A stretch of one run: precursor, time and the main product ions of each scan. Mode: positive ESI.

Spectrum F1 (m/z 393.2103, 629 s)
20-100%: m/z 393.2079
5-20%: m/z 149.0210, 391.1964, 168.0396, 195.1156, 257.0714, 391.2350, 201.0650, 391.1484, 226.9467, 155.0701, 323.1191, 221.9894
0-5%: m/z 265.9670, 352.3023, 347.1697

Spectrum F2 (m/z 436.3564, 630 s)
20-100%: m/z 436.3577, 185.8947, 335.3683, 141.1303, 184.8860, 369.1565, 434.2502, 320.8750, 117.1010, 163.0922, 268.0387, 349.9939, 366.1075, 392.8627, 374.0442, 388.8598, 323.0156, 377.2381

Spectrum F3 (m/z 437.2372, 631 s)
20-100%: m/z 437.2373
5-20%: m/z 320.8611, 371.1665, 435.3405, 435.2874, 287.1422, 262.1024, 195.1267, 104.0433, 315.1586, 369.8411, 184.8878, 158.9579, 301.1359, 231.0955, 301.2153, 287.3142, 367.3231

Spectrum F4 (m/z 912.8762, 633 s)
20-100%: m/z 494.5641, 495.5655
5-20%: m/z 496.5760, 441.2976, 226.9531, 498.9042
0-5%: m/z 362.9247, 910.7620, 252.8795, 268.9593, 200.9549, 373.9362, 844.2999, 494.2319, 430.9126, 524.8361, 210.0442, 492.5427

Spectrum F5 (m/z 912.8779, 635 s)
20-100%: m/z 494.5639, 495.5649
5-20%: m/z 226.9504, 430.9198, 909.5499, 496.5719, 441.2961
0-5%: m/z 522.5934, 796.0504, 165.0141, 495.4669, 846.6655, 200.9492, 598.3494

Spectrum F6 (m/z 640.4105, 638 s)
20-100%: m/z 640.4130, 441.2885, 226.9584
5-20%: m/z 637.4656, 225.1113, 521.8547, 493.3792, 283.2639, 271.1499, 400.9158, 440.9494, 549.2245, 569.3225, 419.3831, 295.1911, 158.9637, 430.9122, 247.0901

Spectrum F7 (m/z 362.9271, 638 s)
20-100%: m/z 226.9508, 158.9637, 361.1449
5-20%: m/z 360.1920, 229.9140, 292.0667, 314.8584, 227.9471, 160.9692, 231.9949, 361.1092, 293.9916, 320.0177, 360.3230, 193.1163, 197.0804, 347.1660, 360.1266

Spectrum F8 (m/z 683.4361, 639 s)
20-100%: m/z 683.4349
5-20%: m/z 613.3410, 681.4013, 598.8903, 221.9123, 230.1133, 301.2223, 388.8452, 226.9493, 308.8984, 417.8148, 422.2731, 227.1671, 391.1602, 326.0702, 333.1848, 530.4227, 244.1701

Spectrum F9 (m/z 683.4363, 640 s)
20-100%: m/z 683.4323
5-20%: m/z 226.9537, 362.9289, 681.4174, 343.8732, 206.1424, 681.3810, 495.2809, 544.1511, 325.0787, 515.4898, 681.9186, 331.2076, 681.1082, 607.3946, 652.4129, 215.0638, 252.8889

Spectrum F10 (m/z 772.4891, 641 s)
20-100%: m/z 226.9495, 566.8901, 430.9143, 498.8950, 772.4935, 158.9626, 362.9242, 634.8732
5-20%: m/z 500.9042, 567.8841, 635.9459, 702.8712, 572.9253, 598.8119, 770.8328, 129.1303, 769.3691, 746.8911

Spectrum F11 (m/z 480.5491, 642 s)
20-100%: m/z 480.5465, 441.2941
5-20%: m/z 442.3004, 345.9052, 477.3090, 450.2289, 478.3035, 108.0851, 204.1386, 413.2571, 226.9481, 217.1089, 388.8647
0-5%: m/z 301.1186, 347.9154, 477.1703, 478.1838, 215.2420

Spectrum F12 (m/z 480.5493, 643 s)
20-100%: m/z 480.5485, 441.2986
5-20%: m/z 442.3035, 284.2996, 270.3146, 256.2647, 256.2986, 227.2121, 411.3474, 450.2461, 441.3669, 446.2978, 477.3151, 268.2375, 443.3008
0-5%: m/z 337.1529, 478.7413, 233.0694

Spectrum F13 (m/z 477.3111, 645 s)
20-100%: m/z 270.9783, 475.8106, 295.1872, 441.2734, 315.9471, 214.1106, 475.3072, 279.2914, 297.0846, 336.8093, 413.2704, 253.8680, 203.0652, 475.1423, 475.4504, 232.0950, 256.2997, 163.1481

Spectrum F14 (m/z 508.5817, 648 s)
20-100%: m/z 508.5814, 441.2992
5-20%: m/z 442.3097, 506.5563, 437.2379, 306.8951, 238.9090, 126.0306, 254.2870, 188.1020, 439.2624, 261.0952, 506.1347, 431.6580, 257.0908, 423.2065, 256.3079, 184.8871

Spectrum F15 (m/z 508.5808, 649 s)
20-100%: m/z 508.5780, 441.2961
5-20%: m/z 226.9527, 437.2337, 304.9709, 442.2943
0-5%: m/z 459.2215, 156.0778, 306.9010, 158.9653, 506.5779, 94.0632, 239.1454, 469.3271, 506.8323, 243.1136, 236.9805, 378.8976

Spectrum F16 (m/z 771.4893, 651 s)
20-100%: m/z 771.4832, 226.9480, 430.9117, 566.8889, 362.9218
5-20%: m/z 767.5411, 158.9647, 634.8792, 498.8981, 228.9507, 129.9887, 244.9228, 157.1008, 678.9481, 283.2595, 236.1601, 632.8270, 364.8851

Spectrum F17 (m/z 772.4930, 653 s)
20-100%: m/z 226.9510, 772.4871, 634.8739, 498.9008, 566.8848, 469.9152, 702.8646
5-20%: m/z 362.9292, 430.9091, 673.4789, 769.7393, 158.9615, 604.9033, 426.2863, 200.9641, 636.9050, 252.1742, 227.9686

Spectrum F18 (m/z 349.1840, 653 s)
20-100%: m/z 349.1814
5-20%: m/z 129.9889, 347.1755, 346.9767, 347.2239, 125.0915, 347.1279, 304.2347, 347.2698, 227.7402, 280.9901

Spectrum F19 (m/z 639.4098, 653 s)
20-100%: m/z 639.4039
5-20%: m/z 265.9668, 362.9228, 226.9540, 569.3132, 591.3160, 625.3950, 393.2134, 268.9678, 129.9856, 184.8918, 637.3591, 618.8919, 351.1412, 408.8803, 306.8926, 404.9379, 595.3494

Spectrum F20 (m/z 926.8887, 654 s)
20-100%: m/z 494.5648, 495.5675, 226.9521
5-20%: m/z 496.5716, 509.5860, 442.3035
0-5%: m/z 923.0152, 265.9572, 430.9091, 592.8705, 129.9844, 243.9376, 508.5659, 420.8467, 455.7906, 702.6022, 216.9198, 301.1841

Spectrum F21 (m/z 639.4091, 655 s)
20-100%: m/z 639.4069
5-20%: m/z 569.3149, 226.9514, 158.9648, 430.9158, 469.9247, 201.0368, 145.0824, 208.1333, 208.8230, 270.2163, 284.2625, 271.1495, 282.3096, 311.2957, 431.9098, 569.8999, 519.6285

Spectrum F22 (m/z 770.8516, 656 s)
20-100%: m/z 226.9524, 362.9310, 634.8680, 430.9090, 498.9004
5-20%: m/z 770.8427, 566.8896, 702.8620, 158.9667, 494.5712, 635.8844, 292.2308, 288.6998, 636.8719, 174.9465, 216.9248, 500.4294, 722.4841

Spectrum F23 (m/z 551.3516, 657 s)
20-100%: m/z 551.3503
5-20%: m/z 482.2704, 548.6066, 549.3356, 270.2825, 341.1267, 467.2377, 481.2505, 503.2606, 525.8230, 350.9522, 144.0800, 366.8055, 284.2925, 106.9504, 130.1641, 336.2589, 122.0951

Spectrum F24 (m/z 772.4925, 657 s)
20-100%: m/z 226.9506, 772.4916, 498.9001, 430.9115
5-20%: m/z 634.8772, 566.8891, 362.9220, 504.9452, 294.9419, 192.1252, 247.8292, 364.9933, 158.9656, 291.1431, 610.8105, 388.8487, 470.2971, 173.9791

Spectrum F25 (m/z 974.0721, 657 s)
20-100%: m/z 494.5645, 495.5672, 226.9504
5-20%: m/z 362.9325, 496.5728, 265.9604, 388.3049, 823.7776, 430.9148, 294.9514, 379.2013, 825.5322, 838.8549, 320.8617, 618.4238, 703.8633, 420.8808, 499.3081

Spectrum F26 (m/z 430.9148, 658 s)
20-100%: m/z 226.9517, 158.9626
5-20%: m/z 149.0224, 428.3047, 429.3159, 416.2616, 412.2408, 227.9499, 362.9504, 141.1610, 428.7359, 429.2252, 239.0939, 133.0844, 350.7918, 329.0642, 362.9011, 129.9802

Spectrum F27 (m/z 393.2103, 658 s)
20-100%: m/z 393.2086
5-20%: m/z 226.9467, 368.3354, 383.1178, 381.7828, 254.8685, 324.3374, 355.1975, 149.0212, 391.3176, 158.9619, 391.6887
0-5%: m/z 391.1365, 351.1460, 391.3776, 185.0520, 337.2631, 390.3860

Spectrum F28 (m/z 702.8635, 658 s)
20-100%: m/z 430.9139, 226.9496, 158.9647, 498.8996, 362.9256
5-20%: m/z 431.9250, 566.8840, 617.5513, 699.3867, 159.9711, 366.9235, 200.9667, 640.3973, 254.9002, 367.3468, 562.3719, 273.0839, 267.9773

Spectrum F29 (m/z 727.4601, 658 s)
20-100%: m/z 727.4597
5-20%: m/z 226.9499, 320.8608, 524.8328, 252.8749, 592.8050, 725.4500, 313.1698, 561.6877, 123.9326, 239.8300, 287.1732, 414.3690, 200.9526, 466.5193, 362.9147, 335.1028, 489.8229

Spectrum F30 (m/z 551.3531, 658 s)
20-100%: m/z 551.3533
5-20%: m/z 481.2592, 276.1644, 265.9605, 548.5815, 281.1311, 549.5422, 417.2098, 426.2176, 463.2794, 540.8522, 105.0672, 548.8436, 345.0156, 536.3533, 345.9108, 346.8998, 350.8663

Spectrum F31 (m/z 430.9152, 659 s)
20-100%: m/z 226.9512
5-20%: m/z 429.3203, 158.9638, 429.2508, 227.9547, 415.2503, 149.0206, 127.1495
0-5%: m/z 294.9318, 428.3115, 228.9586, 365.2628, 329.2516, 428.2246, 397.2341, 429.3591, 129.9846

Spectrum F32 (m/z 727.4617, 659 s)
20-100%: m/z 727.4579
5-20%: m/z 320.8703, 685.4358, 252.8768, 226.9481, 686.4421, 657.3622, 205.0869, 723.6282, 724.6284, 135.0083, 310.9720, 396.7542, 129.9869, 291.1936, 622.4382, 358.1619, 592.8071

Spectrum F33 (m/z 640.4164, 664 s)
20-100%: m/z 640.4144, 336.9208, 569.3148, 226.9500, 164.1413
5-20%: m/z 494.6756, 200.9582, 298.9061, 459.2826, 553.2932, 572.3267, 638.5953, 506.5695, 142.0233, 368.9658, 501.9662, 126.0665, 158.9695

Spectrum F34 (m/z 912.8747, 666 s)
20-100%: m/z 494.5663, 495.5673
5-20%: m/z 522.5883, 635.8474, 496.5721, 702.8839, 910.5706, 729.9871, 910.8926, 720.4630, 229.9568, 523.6389, 368.9735, 816.5385, 362.9238, 527.3527, 519.8293, 541.4725

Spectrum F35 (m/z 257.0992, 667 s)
20-100%: m/z 257.1001
0-5%: m/z 135.1194, 184.8949, 164.0851, 201.1161, 187.0635, 190.8965, 108.0274, 240.1412, 239.1529

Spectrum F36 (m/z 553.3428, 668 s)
20-100%: m/z 497.2775, 498.2787, 551.3546
5-20%: m/z 441.2128, 499.2892, 550.6215, 551.5634, 226.9464, 287.1426, 551.6179
0-5%: m/z 199.1000, 122.0982, 226.2624, 480.5202, 520.5689, 281.9386, 508.5361, 209.1168

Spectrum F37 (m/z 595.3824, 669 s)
20-100%: m/z 497.2791, 595.3818, 226.9497, 498.2772, 441.2155
5-20%: m/z 553.3323, 554.3484, 561.3571, 362.9281, 499.3006, 184.8919, 494.5647, 525.2802, 456.3143, 401.9406, 246.1149, 281.0541, 444.2278

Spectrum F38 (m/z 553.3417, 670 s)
20-100%: m/z 551.3554, 497.2790, 498.2823, 441.2083
5-20%: m/z 466.2451, 550.6288, 551.6274, 484.2360, 486.3010, 299.0851, 551.8394, 189.0662, 282.3102, 368.3430, 485.2920, 243.9374, 499.2805, 187.0582

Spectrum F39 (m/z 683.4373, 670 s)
20-100%: m/z 683.4355
5-20%: m/z 221.0805, 681.4341, 614.3368, 355.0632, 226.9533, 158.9630, 341.0192, 119.0853, 679.4622, 681.3759, 234.1527, 430.9097, 419.2285, 481.2624, 195.1354, 495.2956, 141.0927

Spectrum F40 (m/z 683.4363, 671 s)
20-100%: m/z 683.4335
5-20%: m/z 341.0238, 226.9535, 267.0014, 324.9849, 359.0310, 613.3455, 613.3926, 681.4565, 681.3987, 233.0453, 379.9336, 380.9080, 320.1463, 234.1921, 244.1238, 407.2650, 221.0777

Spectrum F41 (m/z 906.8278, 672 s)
20-100%: m/z 226.9512, 903.5584, 904.5699, 494.5708, 362.9252, 575.2543
5-20%: m/z 430.9215, 265.9673, 634.8753, 498.9073, 294.9359, 359.8686, 838.8192, 599.4124, 302.7098, 903.7557, 103.0349, 670.4517

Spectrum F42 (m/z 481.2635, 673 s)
20-100%: m/z 481.2624, 441.2977
5-20%: m/z 442.3077, 478.4987, 256.2647, 474.3674, 479.3094, 129.0517, 175.9483, 217.1045, 454.0942, 226.9518, 228.2368, 443.2977, 447.2791, 166.0902, 246.1434, 197.9761

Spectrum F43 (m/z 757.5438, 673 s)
20-100%: m/z 757.5464, 226.9490, 755.4532
5-20%: m/z 158.9694, 754.6757, 743.9975, 206.1489, 692.8318, 438.7920, 631.3991, 755.6109, 298.9167, 725.8101, 417.2670, 687.4622, 404.0747, 605.5462, 284.8073

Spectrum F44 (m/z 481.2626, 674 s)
20-100%: m/z 481.2630, 441.3016
5-20%: m/z 442.3030, 439.1278, 228.2360, 231.0206, 412.1725, 243.9471, 397.1358, 167.0612, 391.2127, 459.8293, 369.7887, 478.4902, 371.1678, 456.3747, 477.3981
0-5%: m/z 288.1524

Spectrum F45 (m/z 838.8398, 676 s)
20-100%: m/z 226.9511, 702.8735, 566.8892, 634.8725
5-20%: m/z 158.9638, 770.9217, 771.4843, 362.9224, 294.9372, 441.2929, 265.9605, 171.1030, 671.5179, 157.0167, 317.2112, 568.3853, 770.8574, 494.2010

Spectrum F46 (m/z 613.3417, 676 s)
20-100%: m/z 613.3414, 355.0691, 610.1871, 611.1888
5-20%: m/z 356.0682, 281.0496, 611.3484, 221.0844, 610.3613, 611.4317, 611.6545, 578.8576, 285.0046, 147.0602, 226.9557, 609.6784, 194.0578, 313.1373

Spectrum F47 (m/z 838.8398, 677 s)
20-100%: m/z 226.9506, 702.8624, 362.9288, 430.9111, 566.8940
5-20%: m/z 838.8435, 771.8455, 265.9648, 158.9616, 294.9394, 431.9218, 441.2978, 108.0833, 634.8797, 771.4864, 397.7739, 699.8232, 425.2688

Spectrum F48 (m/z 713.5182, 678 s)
20-100%: m/z 713.5219, 711.4238, 226.9498
5-20%: m/z 546.8578, 512.9637, 483.8330, 269.9846, 459.2868, 186.1229, 374.2795, 665.4368, 265.9642, 701.4702, 706.3597, 200.1211, 375.1541, 460.3921, 221.1425

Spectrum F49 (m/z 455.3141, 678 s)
20-100%: m/z 455.3119, 452.5190, 453.5222
5-20%: m/z 252.8776, 453.3542, 320.8640, 453.2399, 386.9883, 403.0592, 414.2693, 429.7382, 405.2278, 119.0411, 185.8897, 413.2609, 184.8928, 197.9817, 275.1179

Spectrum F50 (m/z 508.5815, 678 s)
20-100%: m/z 508.5802
5-20%: m/z 226.9488, 464.5271, 157.0571, 469.3265, 200.9499, 265.9840, 441.2999, 254.2843, 284.3448, 424.1700, 177.1065, 408.9784, 110.0329, 506.5796, 301.1747, 471.7976, 97.1008

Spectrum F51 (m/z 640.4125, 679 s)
20-100%: m/z 640.4100, 226.9513, 569.3109
5-20%: m/z 184.8911, 638.2225, 447.9106, 265.9613, 638.6713, 469.3079, 421.2565, 321.2802, 404.9099, 553.2921, 129.9848, 465.5271, 638.7065, 268.9585, 557.2676

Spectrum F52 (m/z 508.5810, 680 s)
20-100%: m/z 508.5811
5-20%: m/z 441.2980, 469.3227, 437.2323, 284.3429, 312.1905, 375.8936, 401.2657, 287.1386, 505.3222, 227.2089, 307.0565, 307.9639, 434.9218, 149.0185, 284.3060, 348.8662, 471.1029

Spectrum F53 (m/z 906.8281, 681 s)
20-100%: m/z 226.9500, 362.9237, 494.5602, 903.5637, 566.8993, 770.8643
5-20%: m/z 634.8760, 702.8574, 158.9651, 906.8365, 430.9151, 294.9404, 904.5662, 386.2436, 703.8784, 587.5039, 454.2624, 173.1239

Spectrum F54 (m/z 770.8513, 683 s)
20-100%: m/z 226.9503, 498.8998, 430.9103, 362.9229, 265.9605, 566.8932, 634.8793, 158.9668, 294.9352, 227.9527, 406.7626
5-20%: m/z 702.8503, 693.8938, 568.8932, 768.6657, 291.2307, 563.3812, 621.4053

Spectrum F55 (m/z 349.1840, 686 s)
20-100%: m/z 349.1820
0-5%: m/z 162.1404, 318.1583, 206.0883, 160.1320, 347.2762, 346.1543, 347.1627, 265.0621, 308.9638, 347.1197, 347.2010, 281.9017, 301.9272

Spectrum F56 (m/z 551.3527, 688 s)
20-100%: m/z 551.3568, 481.2610
5-20%: m/z 548.5696, 549.3785, 430.9204, 482.2655, 171.0694, 381.1801, 548.5112, 264.1076, 507.4567, 265.9674, 158.9683, 221.9601, 288.1418, 348.9154, 481.3234, 505.3875

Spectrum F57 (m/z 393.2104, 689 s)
20-100%: m/z 393.2080
5-20%: m/z 158.9620, 391.1835, 226.9518, 363.1844, 199.1364
0-5%: m/z 224.9415, 149.0209, 347.3326, 391.2150, 306.8857, 391.2780, 305.1588, 254.8772, 325.1290, 256.9659, 358.2968, 150.0187

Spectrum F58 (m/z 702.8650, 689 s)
20-100%: m/z 226.9496, 430.9100, 498.8922, 158.9632, 362.9261, 566.8873
5-20%: m/z 634.8660, 702.8594, 699.4050, 699.4989, 318.0268, 663.4447, 493.0688, 336.9223, 428.3268, 265.9691, 285.0548, 294.9362

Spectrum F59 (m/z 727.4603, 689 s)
20-100%: m/z 727.4589
5-20%: m/z 252.8717, 685.4197, 445.2173, 294.9465, 411.7305, 723.4160
0-5%: m/z 320.8551, 158.9679, 262.0926, 326.8898, 423.3163, 455.3318, 285.1859, 592.8059, 707.4481, 724.6766, 473.1398

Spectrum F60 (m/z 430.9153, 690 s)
20-100%: m/z 226.9513
5-20%: m/z 158.9641, 429.3146, 429.1747, 362.9222, 428.2342, 415.2494, 228.9612, 226.9882, 429.3707
0-5%: m/z 252.8767, 345.1513, 79.9883, 294.9400, 159.9706, 176.9760, 177.1084, 227.9508

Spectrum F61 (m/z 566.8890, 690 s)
20-100%: m/z 226.9510, 430.9127, 362.9262, 294.9370, 158.9633, 565.3602, 498.9105
5-20%: m/z 363.9293, 462.2375, 564.6008, 392.2509, 530.3351, 362.8582, 295.0980, 295.9380, 310.2207, 519.0203, 531.2797

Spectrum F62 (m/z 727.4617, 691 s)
20-100%: m/z 727.4584, 226.9493
5-20%: m/z 685.4406, 362.9249, 687.4298, 259.0822, 330.2050, 713.9740, 494.5561, 657.3627, 380.7440, 489.8081, 519.3151, 252.8744, 430.9200, 576.8763, 296.1999, 543.0372

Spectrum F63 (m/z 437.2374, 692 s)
20-100%: m/z 437.2367
5-20%: m/z 434.2903, 184.8981, 365.3158, 216.9214, 231.0926, 411.1860
0-5%: m/z 301.1743, 374.2636, 259.1082, 407.0437, 434.2419, 214.2476, 173.1109, 300.9875, 320.8551, 379.2974, 399.2434

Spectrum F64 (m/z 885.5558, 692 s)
20-100%: m/z 885.5491, 226.9508
5-20%: m/z 494.5648, 158.9642, 496.5668, 362.9212, 883.5814, 540.3422, 375.1266, 445.3270, 243.9868, 633.4346, 727.4500, 650.7778, 477.1054, 489.3244, 326.2392, 883.7682

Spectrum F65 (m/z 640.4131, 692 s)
20-100%: m/z 640.4084, 226.9528, 638.6744, 637.3314, 265.9615, 283.2586, 569.3181
5-20%: m/z 570.3147, 638.3452, 306.8930, 436.9917, 227.0592, 334.9492, 158.9630, 507.1513, 638.3820, 129.9891, 395.1065

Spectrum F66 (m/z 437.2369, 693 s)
20-100%: m/z 437.2359
5-20%: m/z 434.2878, 371.1672
0-5%: m/z 435.2014, 300.9751, 252.8764, 435.7109, 195.1211, 301.1752, 320.8684, 389.3594, 98.0934, 133.9879, 406.7222, 434.3758, 206.0797, 430.2486, 253.1106

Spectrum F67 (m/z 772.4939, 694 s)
20-100%: m/z 226.9512, 772.4874, 498.8990, 566.8864, 158.9634, 430.9097, 634.8792
5-20%: m/z 522.6043, 227.9476, 362.9313, 129.9844, 265.9604, 229.0035, 149.1328, 208.1390, 226.0255, 239.0595, 263.1635

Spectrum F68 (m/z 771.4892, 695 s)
20-100%: m/z 771.4841, 226.9513, 362.9237, 498.9014, 158.9639
5-20%: m/z 566.8903, 430.9154, 634.8712, 294.9400, 495.5564, 702.8882, 769.4871, 469.9158, 494.8698, 702.3916, 242.2862, 492.9502, 227.9502

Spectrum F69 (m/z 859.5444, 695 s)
20-100%: m/z 859.5415, 226.9511, 494.5561, 441.3001, 430.9149
5-20%: m/z 443.3034, 447.8958, 299.1707, 310.1862, 362.9340, 320.8629, 793.4202, 351.2201, 472.9457, 388.8337, 502.8757, 628.4207, 729.8893

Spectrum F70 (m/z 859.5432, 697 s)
20-100%: m/z 859.5458, 226.9519
5-20%: m/z 430.9178, 651.8915, 281.9460, 556.8588, 642.9232, 447.9165, 634.8593, 843.8743, 243.9375, 552.3358, 352.8956, 362.9315, 855.5992, 507.1254, 158.9633, 672.4792

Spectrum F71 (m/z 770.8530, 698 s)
20-100%: m/z 226.9514, 158.9640, 498.9035, 430.9112, 362.9262, 566.8920
5-20%: m/z 431.9170, 265.9612, 766.6505, 767.5314, 634.8788, 499.9338, 768.6677, 90.9796, 198.0908, 294.9384, 469.9216, 502.3938

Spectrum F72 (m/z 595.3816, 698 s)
20-100%: m/z 595.3796, 525.2904, 362.9272
5-20%: m/z 226.9493, 592.3591, 282.3146, 513.2301, 331.1761, 389.8594, 177.0905, 461.1914, 185.8923, 577.2704, 593.3041, 265.9547, 492.5555, 199.0893, 240.2679

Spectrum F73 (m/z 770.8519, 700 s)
20-100%: m/z 226.9507, 430.9138, 362.9287, 498.9001, 108.0802, 499.9112, 566.9009
5-20%: m/z 158.9639, 634.8687, 702.8673, 294.9366, 469.9309, 265.9645, 768.6815, 770.8569, 501.9260, 308.8630, 116.0803

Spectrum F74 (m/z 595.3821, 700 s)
20-100%: m/z 595.3821
5-20%: m/z 525.2861, 226.9527, 294.9416, 129.9870, 362.9277, 388.8584, 592.3708, 158.9625, 219.0639, 492.5489, 430.9158, 156.0732, 254.2872, 109.1016, 420.8722, 482.7523, 547.2526

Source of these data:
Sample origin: Cyanobacteria
MS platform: maXis
Preparation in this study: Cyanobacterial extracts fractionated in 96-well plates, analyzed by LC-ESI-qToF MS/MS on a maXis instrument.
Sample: method: LC-ESI-qToF MS/MS, maXis
Data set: Cyanobacteria
